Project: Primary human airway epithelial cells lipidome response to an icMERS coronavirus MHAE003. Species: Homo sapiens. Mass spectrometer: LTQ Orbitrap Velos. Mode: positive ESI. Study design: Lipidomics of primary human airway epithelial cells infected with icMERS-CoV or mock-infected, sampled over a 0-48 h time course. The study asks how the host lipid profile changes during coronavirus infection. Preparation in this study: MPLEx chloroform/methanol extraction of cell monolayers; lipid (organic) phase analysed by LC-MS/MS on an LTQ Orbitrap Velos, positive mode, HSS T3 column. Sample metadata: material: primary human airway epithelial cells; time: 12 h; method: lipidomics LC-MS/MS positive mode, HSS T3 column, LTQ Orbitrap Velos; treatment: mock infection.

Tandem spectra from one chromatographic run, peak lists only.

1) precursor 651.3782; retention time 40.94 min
{"moz": [184.0730, 185.0766, 483.1925, 511.2231, 539.2546, 595.3171, 651.3799], "ab": [16, 3, 12, 2, 100, 50, 12]}

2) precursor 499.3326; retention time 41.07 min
{"moz": [387.2078, 443.2701, 499.3331], "ab": [13, 100, 17]}

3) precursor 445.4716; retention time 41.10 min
{"moz": [121.1306, 149.1432, 193.2412, 315.2208, 316.1511, 319.3451, 341.1728, 371.4299, 387.4431, 389.3766, 390.3039, 403.3607, 417.4865, 429.2694, 436.1176], "ab": [3, 13, 9, 31, 4, 8, 3, 5, 13, 30, 4, 7, 4, 100, 4]}

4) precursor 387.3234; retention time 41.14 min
{"moz": [173.1487, 201.2104, 201.8428, 219.2320, 331.3425], "ab": [9, 100, 11, 9, 3]}

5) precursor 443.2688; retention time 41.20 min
{"moz": [149.0934, 275.2611, 331.2903, 383.4494, 385.4041, 387.3361, 388.2249, 424.5212, 425.4807, 426.5006], "ab": [1, 1, 3, 1, 3, 100, 3, 3, 12, 4]}

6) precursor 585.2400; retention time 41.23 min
{"moz": [211.2133, 340.0862, 419.4145, 475.5240, 524.7267, 528.5728, 529.5460, 566.0714, 566.8123, 568.2540, 569.1559], "ab": [18, 14, 1, 3, 1, 1, 4, 1, 7, 100, 2]}

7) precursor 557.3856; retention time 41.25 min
{"moz": [444.4635, 445.4224, 475.5617, 482.6536, 493.6600, 497.5367, 500.5567, 501.4613, 502.4852, 511.3029, 512.5250, 513.5246, 520.9833, 522.6378, 525.6412, 538.6820, 539.6959, 540.5491], "ab": [3, 10, 3, 2, 3, 4, 11, 100, 3, 4, 3, 4, 3, 3, 2, 31, 57, 10]}

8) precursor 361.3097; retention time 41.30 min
{"moz": [119.1606, 133.1332, 135.1651, 139.1399, 149.1628, 175.2238, 189.2448, 203.2618, 217.2436, 219.1662, 231.2708, 233.2946, 247.2853, 305.2642, 344.3680], "ab": [1, 1, 12, 3, 6, 100, 1, 3, 3, 2, 2, 1, 10, 6, 2]}

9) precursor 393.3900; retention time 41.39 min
{"moz": [95.0803, 109.1378, 123.1431, 137.1566, 149.1126, 151.1331, 165.1618, 179.2215, 189.2370, 225.2868, 253.2907, 277.3460, 309.3432, 319.3924, 337.3945, 374.4072, 375.4647, 376.3768], "ab": [4, 8, 9, 5, 4, 9, 9, 5, 4, 4, 5, 7, 9, 4, 9, 14, 100, 97]}

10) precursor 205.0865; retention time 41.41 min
{"moz": [127.1696, 135.9337, 148.1435, 149.1719, 149.9725, 159.1945, 163.2092, 175.0910, 189.1145], "ab": [3, 3, 6, 82, 7, 5, 100, 2, 7]}

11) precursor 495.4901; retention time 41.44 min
{"moz": [138.0791, 185.2125, 369.1827, 421.6596, 436.7017, 437.6668, 438.7645, 439.4503, 440.4992, 452.7921, 453.5503, 462.7064, 463.6719, 467.6681, 476.6504, 478.5269, 479.4249, 480.7189], "ab": [10, 100, 9, 14, 12, 24, 22, 91, 8, 7, 13, 21, 18, 10, 55, 54, 11, 22]}

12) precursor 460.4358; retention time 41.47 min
{"moz": [97.1265, 113.1366, 123.1326, 131.0555, 137.1619, 146.1778, 147.1427, 149.1187, 153.0735, 328.6530, 339.7174, 361.4229, 387.3749, 402.9444, 403.7206, 415.6551, 443.4680, 444.5078], "ab": [4, 31, 3, 100, 3, 6, 3, 5, 2, 3, 5, 3, 4, 3, 3, 5, 12, 2]}
